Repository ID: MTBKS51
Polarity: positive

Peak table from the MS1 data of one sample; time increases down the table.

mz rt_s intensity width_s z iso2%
209.188 602 7.3e1 15 - -
297.236 602 1.3e2 15 - -
332.275 602 8.2e1 22 - -
121.100 603 5.1e1 12 - -
154.989 603 4.8e1 9 - -
353.201 603 4.1e1 10 - -
158.000 604 8.9e1 4 - -
360.303 604 5.1e1 13 - -
149.131 606 3.9e1 16 - -
341.260 608 1.0e2 21 - -
391.312 608 7.3e1 25 - -
381.250 608 1.3e2 20 - -
151.095 609 6.8e1 21 - -
253.211 610 5.0e1 10 - -
337.225 612 9.3e1 4 1 -
253.213 616 4.7e1 7 1 -
139.985 616 4.1e1 4 - -
347.294 616 4.8e1 7 - -
154.986 619 5.4e1 6 - -
141.960 621 7.4e1 60 - -
191.177 624 1.2e2 14 - -
253.211 624 4.3e1 10 - -
347.290 625 4.7e1 9 - -
341.260 630 4.4e1 9 - -
347.293 632 3.9e1 7 - -
376.291 633 7.3e1 4 - -
337.227 634 6.3e1 7 - -
354.278 634 3.9e1 15 - -
186.959 636 8.3e1 6 - -
376.296 640 7.3e1 9 - -
381.255 641 5.6e1 4 - -
110.017 642 7.1e1 363 - -
182.972 644 4.3e1 6 - -
139.988 645 4.3e1 18 - -
158.002 646 1.1e2 130 - -
186.957 646 7.7e1 16 - -
154.985 649 4.7e1 7 - -
130.008 650 7.7e1 66 - -
128.949 652 4.4e1 5 - -
112.015 654 9.6e1 70 - -
139.989 656 5.2e1 5 - -
182.980 656 3.9e1 8 - -
128.952 659 5.1e1 52 - -
154.985 664 4.2e1 8 - -
141.962 666 5.8e1 7 - -
186.960 669 8.3e1 12 - -
184.982 669 5.1e1 18 - -
141.957 673 5.4e1 3 - -
186.955 675 7.4e1 4 - -
102.014 681 4.1e1 4 - -
154.986 688 4.0e1 5 - -
186.959 689 7.2e1 25 - -
130.968 703 4.0e1 6 - -
128.951 705 3.9e1 12 - -
379.293 707 4.3e1 7 - -
182.971 707 4.3e1 6 - -
186.960 710 7.0e1 11 - -
366.311 710 5.6e1 9 - -
379.300 711 4.6e1 3 - -
141.960 712 6.5e1 42 - -
366.317 712 5.2e1 5 - -
542.403 713 4.7e1 10 - -
379.294 715 5.1e1 7 - -
111.519 715 5.0e1 55 - -
154.990 716 5.0e1 9 - -
335.271 719 6.8e1 47 - -
379.298 720 5.4e1 6 - -
423.323 720 4.4e1 8 - -
485.370 720 4.2e1 27 - -
498.385 721 5.8e1 10 - -
542.407 722 4.6e1 8 - -
379.293 723 5.6e1 11 - -
498.389 725 5.1e1 8 - -
186.955 725 4.5e1 6 - -
440.344 726 1.2e2 44 - -
454.360 728 7.5e1 40 1 -
366.318 728 5.9e1 10 - -
130.008 730 6.0e1 24 - -
616.443 730 4.9e1 10 - -
184.984 730 6.1e1 43 - -
154.989 731 3.9e1 11 - -
380.316 734 4.2e1 5 - -
528.392 735 1.1e2 42 - -
542.407 736 5.1e1 19 - -
423.321 736 4.1e1 15 - -
498.384 736 5.6e1 18 - -
111.519 736 4.7e1 19 - -
572.417 737 8.0e1 11 - -
529.393 737 4.4e1 8 - -
485.373 739 4.8e1 12 - -
498.379 740 6.5e1 6 - -
396.321 740 7.5e1 21 - -
182.969 740 5.3e1 6 - -
484.368 741 1.4e2 49 - -
410.336 741 7.0e1 38 - -
186.962 742 6.3e1 11 - -
379.294 742 5.8e1 7 - -
380.320 742 4.5e1 8 - -
366.315 744 5.8e1 11 - -
279.157 744 4.8e1 9 - -
130.007 745 5.3e1 43 - -
572.418 745 4.9e1 12 - -
101.070 745 4.7e1 81 - -
182.962 746 4.4e1 11 - -
149.022 746 1.1e2 33 - -
140.992 746 3.9e1 12 - -
396.326 748 5.4e1 15 - -
366.312 751 4.5e1 8 - -
141.959 752 5.0e1 19 - -
440.346 752 6.9e1 6 - -
143.958 752 4.0e1 21 - -
143.962 753 4.5e1 8 - -
279.156 756 4.0e1 7 - -
468.368 756 4.3e1 15 - -
182.966 759 5.4e1 6 - -
141.962 760 6.1e1 6 - -
101.072 760 4.6e1 5 - -
498.383 761 4.0e1 13 - -
182.962 762 4.9e1 6 - -
141.980 762 4.1e1 5 - -
468.376 763 5.2e1 8 - -
440.346 763 5.1e1 3 - -
410.336 764 5.3e1 18 - -
512.396 764 5.4e1 28 1 -
223.985 765 3.9e1 2 - -
600.438 767 4.0e1 4 - -
556.417 768 4.9e1 12 - -
113.965 769 4.6e1 42 - -
440.341 769 6.1e1 6 - -
182.967 769 5.9e1 5 - -
141.959 770 4.6e1 17 - -
484.373 771 6.4e1 11 - -
141.984 771 3.9e1 11 - -
512.390 773 5.6e1 11 - -
223.985 775 4.4e1 7 - -
158.002 777 7.3e1 15 - -
572.415 778 4.0e1 6 - -
468.370 781 5.1e1 11 - -
186.968 781 5.9e1 5 - -
410.341 781 4.8e1 20 - -
454.359 782 4.2e1 6 - -
424.345 784 4.2e1 15 - -
484.366 785 6.1e1 8 - -
113.015 785 4.4e1 42 - -
512.390 785 4.1e1 5 - -
186.974 787 6.3e1 7 - -
614.454 788 4.4e1 8 - -
454.365 788 4.3e1 3 - -
223.986 788 4.9e1 9 - -
158.002 790 6.0e1 9 - -
141.958 790 4.5e1 4 - -
143.961 790 6.7e1 15 - -
440.345 791 6.1e1 6 - -
454.358 791 4.4e1 3 - -
570.434 791 4.2e1 12 1 -
440.351 791 5.2e1 10 - -
528.395 792 5.7e1 3 - -
158.959 792 5.4e1 6 - -
223.988 792 4.9e1 4 - -
186.970 794 6.2e1 4 - -
410.339 795 4.9e1 3 - -
468.367 795 4.7e1 11 - -
512.391 795 4.6e1 3 - -
115.964 795 4.4e1 48 - -
396.329 795 4.2e1 10 - -
186.978 797 4.4e1 8 - -
528.396 798 5.2e1 6 - -
182.962 798 7.6e1 22 - -
158.003 800 5.4e1 3 - -
440.347 800 5.1e1 6 - -
223.984 800 5.1e1 8 - -
158.960 801 5.3e1 3 - -
396.322 801 4.8e1 8 - -
526.412 802 5.0e1 8 - -
482.389 802 4.0e1 5 - -
484.373 803 6.2e1 8 - -
570.427 804 4.1e1 6 - -
526.401 805 4.7e1 5 - -
158.002 805 4.7e1 5 - -
440.345 806 5.5e1 15 - -
570.442 806 4.6e1 6 - -
186.974 807 6.6e1 15 - -
482.385 807 4.7e1 3 - -
614.462 807 4.7e1 26 - -
223.986 808 5.9e1 15 - -
484.369 809 6.5e1 14 - -
746.537 810 4.8e1 8 - -
158.963 811 5.1e1 8 - -
528.396 812 5.8e1 9 - -
366.312 813 4.4e1 12 - -
512.393 813 4.0e1 23 - -
639.256 813 5.8e1 27 - -
141.983 815 5.7e1 36 - -
482.384 817 5.5e1 6 - -
337.317 817 4.7e1 5 - -
140.994 817 6.0e1 14 - -
528.389 817 5.8e1 12 1 -
454.367 817 5.4e1 4 - -
158.963 817 5.3e1 5 - -
158.002 817 4.0e1 15 - -
878.602 819 4.1e1 13 - -
410.345 819 5.7e1 25 - -
140.997 820 6.1e1 6 - -
526.412 820 5.7e1 14 - -
243.882 820 4.1e1 9 - -
468.376 820 4.4e1 12 - -
834.582 821 4.9e1 7 - -
572.432 821 3.9e1 4 - -
182.964 822 8.1e1 9 - -
572.417 823 3.9e1 4 - -
280.258 824 1.0e2 18 - -
182.960 824 8.9e1 18 - -
115.964 824 4.2e1 9 - -
498.384 824 4.1e1 5 - -
659.487 825 5.3e1 12 - -
337.326 825 4.7e1 3 - -
556.418 825 4.4e1 6 - -
186.977 825 6.6e1 4 - -
440.350 825 6.3e1 8 - -
440.341 826 6.4e1 4 - -
154.967 826 4.1e1 10 - -
113.015 828 5.1e1 45 - -
747.537 828 4.4e1 5 1 -
512.392 828 3.9e1 5 - -
703.511 828 5.8e1 15 - -
396.332 828 4.0e1 5 - -
158.963 829 5.0e1 18 - -
337.317 830 4.5e1 4 - -
658.479 830 1.1e2 5 - -
571.448 830 4.3e1 5 - -
366.309 830 4.3e1 15 - -
452.383 830 4.1e1 8 - -
834.572 831 7.1e1 15 - -
424.359 831 6.0e1 3 - -
556.425 831 5.6e1 6 - -
454.361 831 4.5e1 9 - -
484.370 832 7.9e1 13 - -
834.584 832 5.8e1 13 - -
791.561 832 4.7e1 12 - -
468.368 833 6.7e1 9 - -
165.985 833 3.9e1 13 - -
790.550 834 8.4e1 5 - -
396.325 834 4.9e1 7 - -
616.452 835 4.4e1 7 - -
484.373 835 7.9e1 4 - -
746.531 836 1.0e2 46 - -
790.558 836 9.3e1 36 - -
572.431 836 5.0e1 9 - -
570.437 836 1.1e2 11 - -
440.342 837 5.6e1 6 - -
527.413 837 4.1e1 11 - -
760.545 837 4.1e1 12 - -
263.231 837 4.7e1 4 - -
512.390 837 4.2e1 5 - -
280.260 838 9.9e1 5 - -
141.981 838 6.6e1 6 - -
512.399 839 5.0e1 8 - -
468.377 840 5.5e1 10 - -
672.503 840 3.9e1 14 - -
410.346 841 5.8e1 4 - -
703.523 841 5.3e1 6 - -
703.512 841 5.9e1 25 - -
659.489 841 5.8e1 20 - -
141.984 842 6.5e1 11 - -
747.535 842 4.7e1 27 - -
658.484 843 1.3e2 45 - -
570.435 843 1.1e2 4 - -
280.261 844 4.2e1 9 - -
616.459 844 4.1e1 6 - -
335.277 845 4.0e1 4 - -
702.507 845 1.3e2 48 - -
790.544 845 5.7e1 5 - -
423.338 846 3.9e1 4 - -
143.960 846 7.6e1 37 - -
614.461 847 1.5e2 41 - -
484.370 847 8.1e1 13 - -
115.965 847 4.3e1 17 - -
570.441 847 1.4e2 73 - -
498.386 847 4.7e1 15 - -
512.390 847 4.4e1 4 - -
182.962 848 9.9e1 28 - -
528.398 848 6.6e1 24 - -
834.578 848 5.3e1 10 - -
572.420 848 4.6e1 6 - -
408.353 848 5.3e1 18 - -
462.389 848 4.3e1 4 - -
184.986 849 1.3e2 7 - -
571.439 849 6.0e1 20 - -
452.389 849 9.5e1 15 - -
542.407 849 3.9e1 11 - -
615.464 850 6.1e1 45 - -
540.429 850 5.6e1 22 - -
186.977 850 8.5e1 30 - -
408.350 850 5.4e1 3 - -
453.399 851 4.3e1 17 - -
366.315 851 4.3e1 10 - -
556.424 851 4.0e1 9 - -
436.373 851 4.2e1 3 - -
661.202 852 9.5e1 17 - -
356.378 852 6.1e1 6 - -
512.400 852 4.8e1 5 - -
464.409 852 4.7e1 4 - -
584.461 852 4.1e1 6 - -
572.430 853 5.6e1 4 - -
452.388 853 1.2e2 5 - -
512.407 853 4.5e1 5 - -
526.413 854 1.3e2 36 - -
496.404 854 7.6e1 6 - -
556.416 854 4.7e1 4 - -
284.907 854 4.7e1 14 - -
366.312 854 4.3e1 13 - -
476.402 854 4.1e1 4 - -
571.445 854 5.6e1 7 - -
465.385 854 5.0e1 6 - -
746.538 855 6.5e1 4 - -
662.211 855 4.8e1 17 - -
356.384 855 4.4e1 4 - -
480.446 855 4.2e1 5 - -
482.391 855 1.1e2 28 - -
440.350 855 7.0e1 6 - -
443.320 856 5.3e1 21 - -
408.351 856 6.9e1 5 - -
102.127 857 4.2e1 27 - -
572.438 858 5.3e1 3 - -
556.425 858 4.5e1 7 - -
659.490 859 5.1e1 8 - -
628.468 859 4.1e1 8 - -
478.417 860 5.0e1 6 - -
182.960 860 1.0e2 8 - -
424.361 860 7.1e1 17 - -
476.408 861 4.8e1 10 - -
512.396 862 4.4e1 8 - -
572.435 863 6.6e1 7 - -
659.483 863 4.2e1 18 - -
498.385 863 5.7e1 19 - -
527.417 863 5.2e1 30 - -
439.379 864 4.5e1 12 - -
369.169 864 3.9e1 9 - -
408.351 864 6.0e1 17 - -
450.395 864 5.3e1 29 - -
426.392 864 4.2e1 8 - -
484.373 865 1.0e2 24 - -
464.407 865 7.1e1 7 - -
408.356 865 5.8e1 14 - -
584.450 865 4.6e1 12 - -
542.414 865 4.1e1 3 - -
158.961 865 4.1e1 5 - -
335.267 865 5.1e1 5 - -
422.354 865 4.1e1 5 - -
482.391 866 9.7e1 3 - -
487.360 866 4.0e1 4 - -
366.316 867 4.9e1 5 - -
367.180 867 7.3e1 13 - -
466.422 867 6.8e1 7 - -
352.305 867 5.5e1 4 - -
394.334 867 3.9e1 17 - -
655.253 868 4.9e1 13 - -
562.507 868 4.4e1 6 - -
600.456 868 4.2e1 7 - -
445.315 868 4.1e1 4 - -
487.350 869 5.4e1 7 - -
453.399 869 5.0e1 6 - -
571.448 869 5.1e1 10 - -
572.424 869 5.1e1 4 - -
556.421 869 4.1e1 3 - -
462.395 869 3.9e1 14 - -
482.386 870 9.8e1 5 - -
410.340 870 7.6e1 18 - -
482.453 870 4.0e1 5 - -
702.513 870 7.9e1 2 - -
440.408 870 5.8e1 7 - -
490.426 870 5.7e1 14 - -
366.315 870 4.2e1 3 - -
422.366 870 4.2e1 3 - -
790.554 871 4.7e1 11 - -
451.390 871 4.2e1 7 - -
438.374 871 9.0e1 4 - -
421.332 871 3.9e1 7 - -
508.468 872 4.0e1 8 - -
614.459 872 1.3e2 12 - -
143.961 872 8.9e1 36 - -
564.526 872 4.4e1 12 - -
492.442 873 7.4e1 8 - -
502.416 873 3.9e1 4 - -
452.397 873 1.1e2 7 - -
498.396 873 5.1e1 4 - -
462.394 873 4.4e1 7 - -
426.394 873 3.9e1 9 - -
186.978 874 9.0e1 15 - -
424.362 874 5.9e1 6 - -
494.445 874 5.2e1 5 - -
562.513 874 4.8e1 6 - -
584.458 874 4.7e1 3 - -
422.353 874 3.9e1 4 - -
367.180 874 7.2e1 5 - -
552.521 874 4.1e1 9 - -
479.423 875 4.1e1 6 - -
182.963 875 9.4e1 12 - -
658.491 875 8.2e1 6 - -
493.435 875 4.1e1 9 - -
